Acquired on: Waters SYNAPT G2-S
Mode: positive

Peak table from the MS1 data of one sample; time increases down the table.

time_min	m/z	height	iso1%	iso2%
9.34	577.432	4.2e3	42	9
9.34	615.387	4.0e3	38	-
9.34	643.438	2.9e3	-	-
9.34	600.422	2.9e3	-	-
9.34	621.457	2.6e3	42	-
9.34	644.456	2.1e3	-	-
9.34	665.483	1.6e3	39	-
9.34	473.306	1.1e3	-	-
9.34	667.561	4.8e2	-	-
9.34	429.300	4.2e2	-	-
9.34	471.367	4.0e2	-	-
9.34	787.586	3.9e2	-	-
9.36	578.442	5.3e2	-	-
9.36	663.457	5.1e2	-	-
9.36	733.538	3.9e2	-	-
9.38	469.354	8.5e2	-	-
9.38	522.383	8.4e2	-	-
9.38	691.492	6.5e2	57	-
9.38	215.126	5.4e2	-	-
9.38	565.315	5.3e2	-	-
9.38	561.362	5.0e2	-	-
9.38	506.321	4.5e2	-	-
9.38	173.079	4.1e2	-	-
9.39	509.346	5.5e2	-	-
9.39	632.437	4.5e2	-	-
9.39	914.736	4.3e2	-	-
9.39	915.760	4.0e2	-	-
9.41	904.694	1.7e3	-	-
9.41	750.610	9.1e2	51	-
9.41	533.307	6.8e2	-	-
9.41	600.470	4.3e2	-	-
9.41	820.605	3.9e2	-	-
9.44	383.315	1.1e3	-	-
9.44	698.592	1.1e3	-	-
9.44	818.357	1.0e3	-	-
9.44	660.467	9.3e2	-	-
9.44	545.461	9.1e2	-	-
9.44	240.232	7.4e2	-	-
9.44	719.548	7.2e2	-	-
9.44	745.540	5.9e2	-	-
9.44	507.322	5.7e2	-	-
9.44	572.488	4.7e2	-	-
9.44	781.582	4.6e2	-	-
9.44	149.024	4.5e2	-	-
9.44	652.407	4.3e2	-	-
9.44	745.595	4.3e2	64	-
9.46	908.790	4.4e3	55	16
9.46	776.623	1.4e3	59	-
9.46	626.482	8.2e2	-	-
9.46	411.395	7.6e2	-	-
9.46	705.508	7.5e2	-	-
9.46	313.273	7.2e2	-	-
9.46	703.547	7.0e2	-	-
9.46	621.358	6.4e2	-	-
9.46	550.411	6.0e2	-	-
9.46	830.553	5.3e2	-	-
9.46	719.512	4.8e2	-	-
9.46	441.322	4.8e2	-	-
9.46	194.119	4.8e2	-	-
9.46	759.578	4.2e2	-	-
9.46	761.562	3.8e2	-	-
9.46	932.727	3.8e2	-	-
9.47	355.284	3.0e3	-	-
9.47	516.426	1.9e3	43	-
9.47	481.292	1.3e3	-	-
9.47	830.547	1.2e3	-	-
9.47	665.497	9.4e2	-	-
9.47	483.368	8.9e2	-	-
9.47	488.395	7.9e2	-	-
9.47	468.388	6.4e2	-	-
9.47	748.551	4.0e2	-	-
9.47	792.667	3.9e2	-	-
9.47	724.609	3.9e2	-	-
9.47	677.507	3.8e2	-	-
9.49	818.609	2.6e3	36	-
9.49	544.457	2.2e3	-	-
9.49	327.253	1.8e3	31	-
9.49	458.472	1.2e3	-	-
9.49	395.207	1.1e3	38	-
9.49	777.624	8.4e2	-	-
9.49	820.619	8.0e2	-	-
9.49	593.367	7.3e2	-	-
9.49	732.598	7.2e2	-	-
9.49	812.571	6.7e2	-	-
9.49	747.557	6.4e2	-	-
9.49	425.326	6.3e2	-	-
9.49	284.267	6.2e2	-	-
9.49	455.336	5.7e2	-	-
9.49	684.574	5.5e2	-	-
9.49	761.589	5.3e2	-	-
9.49	622.471	5.2e2	-	-
9.49	758.568	4.2e2	-	-
9.51	774.595	2.0e3	48	-
9.51	465.319	1.8e3	-	-
9.51	731.576	7.8e2	69	68
9.51	579.332	6.1e2	-	-
9.51	768.546	5.2e2	-	-
9.51	838.654	4.9e2	-	-
9.51	706.507	4.2e2	-	-
9.51	531.365	4.0e2	-	-
